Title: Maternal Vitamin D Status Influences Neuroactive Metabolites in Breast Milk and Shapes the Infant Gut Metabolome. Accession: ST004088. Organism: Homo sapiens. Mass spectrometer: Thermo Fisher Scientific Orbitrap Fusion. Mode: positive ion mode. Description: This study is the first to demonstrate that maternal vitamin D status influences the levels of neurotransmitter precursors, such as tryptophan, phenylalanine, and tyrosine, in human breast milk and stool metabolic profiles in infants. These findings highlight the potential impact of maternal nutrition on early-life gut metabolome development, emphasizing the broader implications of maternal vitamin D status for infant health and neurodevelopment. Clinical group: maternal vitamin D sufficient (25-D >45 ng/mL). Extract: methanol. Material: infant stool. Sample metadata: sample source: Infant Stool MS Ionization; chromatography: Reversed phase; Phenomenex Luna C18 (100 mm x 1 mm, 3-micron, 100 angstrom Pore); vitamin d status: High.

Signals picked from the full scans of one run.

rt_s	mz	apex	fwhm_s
506	444.6818	2.7e4	10
508	485.2161	3.7e4	13
509	627.5852	3.1e4	13
509	182.9851	9.8e4	435
509	411.1529	3.0e4	13
511	377.1789	2.3e4	17
511	566.2603	2.3e4	11
515	458.2053	3.6e4	14
515	371.3006	6.4e4	22
515	247.1111	3.7e4	39
516	231.1703	1.2e5	17
521	186.1852	8.0e4	2
521	131.9743	5.1e4	347
522	646.2580	2.5e4	9
522	470.7028	2.3e4	13
523	131.0815	7.8e4	163
526	131.1179	2.9e4	18
530	371.3006	5.6e4	7
530	464.7210	2.3e4	10
532	365.1556	3.1e4	16
533	642.7572	3.6e4	12
533	249.1267	7.4e4	15
534	371.3006	5.9e4	7
535	643.2589	2.5e4	12
536	197.1033	5.4e4	159
537	244.2019	3.5e4	14
538	230.0958	2.4e4	14
538	561.7314	2.5e4	12
540	371.3006	5.9e4	8
544	442.2019	2.8e4	10
546	276.1077	1.2e5	15
546	371.3283	4.8e4	10
546	441.7003	7.1e4	10
547	237.1234	2.4e4	13
548	206.1023	2.3e4	13
548	396.1255	3.3e4	12
549	437.1762	2.3e4	10
549	371.3005	4.7e4	12
550	371.3286	5.1e4	7
551	349.6372	4.0e4	10
552	231.1703	6.8e4	11
552	274.1761	3.2e4	13
552	435.1866	3.1e4	9
553	430.7213	4.3e4	8
554	298.1284	5.4e4	15
554	531.2336	3.0e4	8
555	475.7370	4.1e4	9
556	440.1516	1.1e5	9
556	204.0866	6.8e4	19
556	612.2567	4.0e4	15
556	551.7290	2.3e4	11
557	358.6154	9.4e4	10
557	371.3311	4.5e4	4
557	127.0503	4.4e4	12
558	371.3352	2.4e4	4
561	371.3006	4.7e4	3
561	244.2019	3.9e4	10
563	632.2571	3.0e4	10
563	311.1237	4.3e4	11
564	649.8955	3.9e4	11
565	631.9228	3.7e4	11
566	374.1123	2.8e4	9
567	414.6652	3.5e4	9
569	302.1961	4.1e4	9
570	371.3004	5.9e4	4
570	203.5984	3.4e4	8
570	231.1013	2.3e4	8
571	574.7259	3.6e4	10
571	494.2097	8.4e4	9
571	212.1116	5.9e4	8
571	464.7210	2.2e4	9
573	179.0927	1.6e5	160
573	160.0968	1.1e5	12
573	129.0659	2.2e4	141
573	140.0818	4.0e4	132
573	238.1298	2.8e4	116
574	448.7081	3.9e4	10
574	100.0758	5.1e4	12
574	421.6730	4.5e4	9
575	289.0852	2.8e4	12
576	354.1772	8.9e4	8
576	494.1975	4.6e4	10
576	213.1234	4.1e4	10
576	604.7363	2.9e4	12
577	371.3288	4.9e4	39
577	232.1372	3.5e4	9
577	412.2001	2.3e4	9
579	402.1869	2.3e4	9
579	231.1703	8.0e4	9
579	454.7080	3.9e4	9
579	543.2253	3.3e4	10
582	542.7237	5.5e4	10
582	238.1550	4.9e4	8
582	414.1975	3.4e4	9
582	525.2041	2.8e4	9
582	295.1288	3.4e4	10
583	371.3005	5.5e4	9
583	567.2261	3.8e4	11
583	126.1026	2.9e4	103
584	393.6975	5.0e4	9
